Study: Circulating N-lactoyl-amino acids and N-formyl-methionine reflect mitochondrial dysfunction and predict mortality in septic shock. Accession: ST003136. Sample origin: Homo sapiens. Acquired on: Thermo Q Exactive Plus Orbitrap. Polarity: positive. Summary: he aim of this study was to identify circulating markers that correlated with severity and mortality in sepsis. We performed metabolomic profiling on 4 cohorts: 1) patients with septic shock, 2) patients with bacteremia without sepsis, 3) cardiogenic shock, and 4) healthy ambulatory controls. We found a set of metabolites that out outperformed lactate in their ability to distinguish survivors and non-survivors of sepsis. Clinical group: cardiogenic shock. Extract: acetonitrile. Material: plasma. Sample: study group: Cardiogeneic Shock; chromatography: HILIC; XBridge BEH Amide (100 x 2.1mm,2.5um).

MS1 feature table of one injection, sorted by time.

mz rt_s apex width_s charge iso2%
388.860 331 5.3e5 16 - -
401.855 331 5.3e5 6 - -
753.828 331 5.2e5 6 - -
224.943 331 4.8e5 7 - -
221.933 331 4.7e5 7 - -
532.825 331 4.6e5 16 - -
796.773 331 4.0e5 6 - -
698.796 331 3.8e5 6 - -
109.917 331 3.3e5 19 - -
138.933 331 3.1e5 12 - -
499.832 331 3.1e5 6 - -
695.784 331 3.0e5 8 - -
758.838 331 3.0e5 6 - -
390.947 331 2.7e5 5 - -
368.926 331 2.7e5 5 - -
854.813 331 2.6e5 6 - -
793.762 331 2.6e5 7 - -
406.864 331 2.5e5 6 - -
403.853 331 2.2e5 8 - -
518.873 331 2.1e5 5 - -
682.776 331 1.9e5 5 1 -
795.762 331 1.8e5 5 - -
365.916 331 1.8e5 5 - -
564.881 331 1.8e5 5 - -
851.804 331 1.7e5 5 - -
600.819 331 1.7e5 8 - -
417.887 331 1.6e5 5 - -
559.853 331 1.5e5 6 - -
893.735 331 1.5e5 6 - -
172.973 331 1.4e5 5 - -
86.909 331 1.4e5 22 - -
420.897 331 1.4e5 6 - -
310.847 331 1.1e5 12 - -
322.920 333 1.0e6 7 - -
136.947 333 8.6e5 17 - -
295.980 333 7.9e5 5 - -
404.866 333 6.8e5 7 - -
687.887 333 5.0e5 5 - -
396.967 333 4.9e5 5 - -
461.895 333 4.8e5 7 - -
589.910 333 4.4e5 5 - -
332.911 333 4.3e5 16 - -
324.918 333 3.7e5 6 - -
689.887 333 3.6e5 5 - -
234.933 333 3.2e5 7 - -
690.897 333 3.1e5 5 - -
592.920 333 3.0e5 5 - -
502.842 333 3.0e5 6 - -
894.748 333 2.9e5 6 - -
332.921 333 2.8e5 15 - -
321.908 333 2.5e5 5 - -
700.796 333 2.2e5 5 - -
124.923 333 2.2e5 20 - -
306.889 333 2.1e5 6 - -
662.860 333 2.1e5 6 - -
176.886 333 2.0e5 15 - -
494.944 333 1.9e5 5 - -
504.841 333 1.9e5 6 - -
366.910 333 1.8e5 5 - -
303.879 333 1.7e5 6 - -
856.811 333 1.6e5 5 - -
697.781 333 1.6e5 12 - -
561.870 333 1.5e5 6 - -
781.753 333 1.2e5 7 - -
744.769 333 1.0e5 7 - -
348.956 333 8.6e4 5 - -
667.761 334 7.2e5 14 - -
234.927 334 4.8e5 16 - -
441.958 334 4.1e5 6 - -
121.923 334 4.1e5 20 - -
172.031 334 3.7e5 6 - -
345.978 334 2.5e5 5 - -
562.863 334 1.7e5 7 - -
443.956 334 1.5e5 6 - -
123.920 334 1.4e5 13 - -
121.916 334 1.2e5 13 - -
193.910 334 1.0e5 10 - -
305.965 335 1.0e6 6 - -
208.048 335 7.8e5 15 - -
276.850 335 6.2e5 20 - -
209.986 335 5.8e5 5 - -
308.984 335 4.7e5 6 - -
403.942 335 3.9e5 5 - -
471.809 335 3.5e5 15 - -
474.802 335 3.5e5 15 - -
152.022 335 3.4e5 6 - -
136.958 335 3.3e5 20 - -
902.646 335 3.1e5 7 - -
416.855 335 3.0e5 10 - -
136.919 335 2.9e5 9 - -
539.935 335 2.8e5 5 - -
637.911 335 2.5e5 5 - -
136.963 335 2.2e5 6 - -
669.760 335 2.0e5 12 - -
136.954 335 2.0e5 10 - -
833.693 335 1.8e5 10 - -
735.888 335 1.7e5 5 - -
534.823 335 1.6e5 13 - -
94.926 335 1.5e5 13 - -
632.801 335 1.5e5 14 - -
921.756 335 1.5e5 13 - -
124.087 335 1.3e5 13 - -
180.877 335 1.2e5 15 - -
234.959 335 1.2e5 12 - -
216.042 335 9.8e4 8 - -
234.865 335 9.7e4 8 - -
588.810 335 9.0e4 15 - -
136.888 336 2.8e5 17 - -
624.749 336 2.7e5 17 - -
79.990 336 1.9e5 19 - -
718.742 336 1.5e5 10 - -
276.868 336 1.4e5 17 - -
724.724 336 1.4e5 7 - -
787.693 336 1.2e5 5 - -
608.717 337 4.1e5 10 1 43
572.760 337 2.5e5 17 - -
241.095 337 2.1e5 5 - -
756.677 337 1.9e5 6 - -
327.072 337 1.8e5 5 - -
136.925 337 1.8e5 15 - -
626.748 337 1.6e5 17 - -
531.829 337 1.5e5 13 - -
585.817 337 9.5e4 12 - -
114.032 338 1.0e6 7 - -
178.951 338 1.0e6 8 - -
374.809 338 8.9e5 20 - -
503.055 338 7.6e5 6 - -
630.780 338 6.5e5 9 - -
570.761 338 4.4e5 9 - -
766.711 338 3.9e5 8 - -
474.783 338 3.7e5 10 - -
601.032 338 3.6e5 5 - -
76.076 338 3.5e5 7 - -
210.122 338 3.0e5 7 - -
706.694 338 2.9e5 17 - -
670.735 338 2.8e5 16 - -
336.852 338 2.7e5 20 - -
768.714 338 2.6e5 8 - -
526.772 338 2.2e5 9 - -
505.052 338 2.2e5 6 - -
510.741 338 2.0e5 8 - -
98.926 338 1.9e5 21 - -
534.804 338 1.9e5 19 - -
699.008 338 1.5e5 5 - -
658.702 338 1.4e5 5 - -
278.926 338 1.3e5 6 - -
278.848 338 9.6e4 8 - -
634.761 338 8.7e4 8 - -
128.107 338 8.4e4 12 - -
391.284 338 8.3e4 8 - -
208.118 340 1.0e6 7 - -
391.931 340 8.9e5 6 - -
472.785 340 8.0e5 20 - -
591.976 340 7.2e5 5 - -
276.928 340 6.7e5 7 - -
668.735 340 5.2e5 10 - -
332.817 340 4.8e5 20 - -
428.795 340 4.4e5 20 - -
477.263 340 4.4e5 5 - -
102.091 340 4.2e5 14 - -
566.184 340 4.0e5 5 - -
336.001 340 3.8e5 6 - -
77.927 340 3.7e5 7 - -
489.908 340 3.2e5 5 - -
407.076 340 3.1e5 7 - -
532.805 340 3.0e5 20 - -
393.929 340 3.0e5 3 - -
689.952 340 2.9e5 5 - -
374.904 340 2.5e5 5 - -
593.974 340 2.4e5 5 - -
295.952 340 2.3e5 6 - -
685.860 340 2.1e5 5 - -
118.061 340 2.1e5 6 - -
345.057 340 2.0e5 6 - -
587.884 340 1.9e5 5 - -
180.949 340 1.6e5 5 - -
172.166 340 1.3e5 7 - -
238.024 340 1.2e5 5 - -
590.739 340 9.2e4 6 - -
338.831 340 8.9e4 7 - -
233.933 341 7.1e5 7 - -
165.131 341 6.4e5 8 - -
557.127 341 5.6e5 5 - -
201.066 341 4.7e5 9 - -
392.967 341 3.9e5 7 - -
357.082 341 3.8e5 6 - -
170.162 341 3.7e5 6 - -
474.764 341 3.5e5 9 - -
331.910 341 2.9e5 7 - -
632.759 341 2.8e5 10 - -
366.139 341 2.5e5 6 - -
94.926 341 2.3e5 14 - -
332.274 341 2.3e5 6 - -
414.762 341 2.1e5 9 - -
559.125 341 1.7e5 5 - -
534.785 341 1.5e5 9 - -
100.112 341 1.3e5 8 - -
81.045 341 1.1e5 8 - -
634.740 341 1.0e5 6 - -
672.694 341 9.8e4 5 - -
136.936 342 8.6e5 5 - -
74.060 342 8.6e5 7 - -
355.011 342 6.9e5 7 - -
138.919 342 6.8e5 22 - -
412.764 342 4.8e5 8 - -
376.806 342 3.1e5 20 - -
163.110 342 2.6e5 7 - -
572.741 342 2.2e5 8 - -
333.889 342 2.0e5 7 - -
199.974 342 1.9e5 6 - -
207.917 342 1.8e5 5 - -
200.100 342 1.8e5 8 - -
670.715 342 1.6e5 7 - -
574.720 342 1.2e5 7 - -
476.762 342 1.2e5 6 - -
434.829 342 1.0e5 20 - -
574.740 342 9.7e4 9 - -
317.056 343 1.1e6 7 1 -
232.842 343 9.7e5 8 - -
83.060 343 9.2e5 6 - -
206.976 343 8.1e5 5 - -
276.831 343 7.3e5 7 - -
376.787 343 4.5e5 7 - -
323.217 343 3.0e5 5 - -
234.840 343 2.7e5 7 - -
414.743 343 2.4e5 5 - -
94.933 343 2.0e5 14 - -
476.743 343 2.0e5 5 - -
278.830 343 1.9e5 6 - -
370.753 343 1.8e5 7 - -
378.785 343 1.5e5 9 - -
144.102 344 3.0e5 4 - -
76.039 345 1.0e6 5 - -
414.897 345 8.7e5 5 - -
182.058 345 5.0e5 7 - -
80.954 345 4.3e5 5 - -
488.913 347 1.1e6 3 - -
282.071 347 1.0e6 5 - -
570.916 347 9.9e5 3 - -
301.990 347 9.7e5 3 - -
175.140 347 8.4e5 6 - -
299.983 347 8.2e5 3 - -
348.926 347 7.9e5 5 - -
241.998 347 7.1e5 5 - -
244.960 347 6.6e5 5 - -
660.906 347 6.5e5 5 - -
270.956 347 5.4e5 5 - -
104.987 347 5.0e5 13 - -
406.968 347 4.8e5 6 - -
291.127 347 4.3e5 6 - -
125.021 347 3.3e5 8 - -
392.934 347 2.7e5 12 - -
339.038 347 2.5e5 6 - -
628.958 348 1.0e6 6 - -
266.097 348 1.0e6 6 - -
710.961 348 9.2e5 6 - -
800.951 348 8.9e5 5 - -
307.970 348 7.6e5 5 - -
448.015 348 7.5e5 5 - -
652.919 348 7.0e5 5 - -
244.006 348 7.0e5 6 - -
202.006 348 7.0e5 5 - -
882.954 348 6.9e5 5 - -
450.022 348 6.9e5 5 - -
368.019 348 6.8e5 5 - -
204.013 348 6.6e5 5 - -
532.025 348 6.3e5 5 - -
275.154 348 5.9e5 5 - -
366.012 348 5.6e5 5 - -
530.018 348 5.5e5 5 - -
128.948 348 5.5e5 5 - -
134.019 348 5.2e5 6 - -
874.967 348 4.0e5 6 - -
512.932 348 3.7e5 6 - -
612.021 348 3.7e5 5 - -
328.035 348 3.6e5 6 - -
137.029 348 3.5e5 10 - -
192.074 348 3.4e5 14 - -
246.032 348 3.3e5 6 - -
104.978 348 3.1e5 8 - -
614.027 348 2.8e5 7 - -
337.036 348 2.3e5 7 - -
575.976 349 9.9e5 6 - -
751.963 349 6.7e5 6 - -
616.977 349 6.4e5 7 2 -
792.964 349 6.1e5 6 - -
587.957 349 5.9e5 6 - -
105.028 349 5.8e5 13 - -
186.983 349 5.7e5 5 - -
739.982 349 5.4e5 5 - -
858.992 349 5.3e5 7 - -
780.984 349 5.0e5 3 - -
269.145 349 4.0e5 6 - -
105.000 349 3.0e5 5 - -
722.941 349 2.9e5 10 - -
517.935 349 2.7e5 7 - -
187.080 349 2.7e5 10 - -
186.979 349 2.6e5 30 - -
940.995 349 2.6e5 6 - -
786.985 349 2.1e5 26 - -
906.915 349 1.7e5 5 - -
135.003 349 1.6e5 13 - -
867.984 350 7.7e5 11 - -
650.493 350 7.3e5 11 - -
336.986 350 7.1e5 29 - -
960.963 350 6.6e5 6 - -
657.979 350 6.2e5 8 - -
698.980 350 5.6e5 6 - -
907.982 350 5.4e5 8 - -
896.001 350 5.3e5 6 - -
350.983 350 5.3e5 29 - -
785.478 350 5.1e5 9 - -
964.956 350 4.8e5 6 - -
833.966 350 4.5e5 6 - -
867.481 350 4.2e5 11 - -
568.992 350 4.2e5 10 - -
773.498 350 3.9e5 10 - -
804.944 350 3.7e5 9 - -
272.006 350 3.6e5 28 - -
704.980 350 3.3e5 6 - -
845.945 350 3.2e5 11 - -
558.936 350 2.9e5 14 - -
802.518 350 1.7e5 5 - -
825.979 351 9.4e5 10 2 -
813.999 351 8.7e5 6 - -
772.997 351 8.6e5 13 - -
703.476 351 7.2e5 14 - -
90.977 351 6.9e5 31 - -
691.495 351 6.5e5 17 - -
351.024 351 6.1e5 29 - -
75.444 351 5.6e5 9 - -
855.000 351 5.5e5 9 - -
732.497 351 5.2e5 9 - -
720.016 351 4.5e5 9 - -
802.018 351 4.4e5 6 - -
937.001 351 3.9e5 9 - -
814.500 351 3.7e5 8 - -
486.488 351 3.4e5 8 - -
105.009 351 2.9e5 14 - -
350.972 351 2.6e5 6 - -
989.985 351 1.8e5 11 - -
100.076 351 1.6e5 20 - -
919.962 352 9.3e5 5 - -
609.492 352 8.6e5 15 - -
333.139 352 5.4e5 8 - -
949.985 352 4.9e5 13 - -
143.154 352 4.8e5 7 - -
432.973 352 4.6e5 15 - -
244.954 352 3.6e5 21 - -
662.975 352 3.6e5 10 - -
884.020 352 3.0e5 9 - -
515.047 352 3.0e5 13 - -
104.979 352 2.9e5 20 - -
961.465 352 2.5e5 7 - -
761.518 352 2.3e5 8 - -
251.983 353 3.4e5 14 - -
634.975 353 2.5e5 6 - -
638.011 353 2.5e5 9 - -
123.003 353 2.0e5 28 - -
707.019 355 1.1e6 6 - -
599.014 355 9.8e5 14 - -
789.021 355 8.4e5 5 - -
847.064 355 8.1e5 6 - -
581.992 355 8.0e5 6 1 -
611.013 355 7.9e5 6 2 -
441.094 355 7.3e5 6 - -
371.020 355 7.1e5 7 - -
459.031 355 6.0e5 6 - -
663.995 355 5.3e5 8 1 -
693.016 355 5.2e5 5 - -
540.990 355 5.2e5 6 - -
871.026 355 5.1e5 6 - -
523.097 355 5.1e5 5 - -
687.103 355 4.6e5 5 - -
566.973 355 4.0e5 6 - -
622.996 355 4.0e5 6 - -
828.000 355 3.9e5 5 - -
101.071 355 3.9e5 6 - -
929.067 355 3.9e5 7 - -
400.989 355 3.8e5 5 - -
123.053 355 3.5e5 6 - -
535.026 355 3.3e5 6 - -
603.033 355 3.3e5 6 - -
734.017 355 3.1e5 5 - -
432.980 355 2.9e5 14 - -
570.512 355 2.8e5 6 - -
816.019 355 2.8e5 5 - -
675.974 355 2.7e5 5 - -
927.029 355 2.0e5 7 - -
269.018 356 1.0e6 21 - -
570.011 356 8.1e5 6 - -
364.046 356 7.1e5 10 - -
128.949 356 7.0e5 14 - -
253.015 356 5.6e5 6 - -
499.989 356 5.5e5 6 - -
377.028 356 5.4e5 7 - -
652.014 356 5.3e5 6 - -
529.010 356 4.8e5 7 - -
552.971 356 4.7e5 6 - -
617.029 356 4.6e5 6 - -
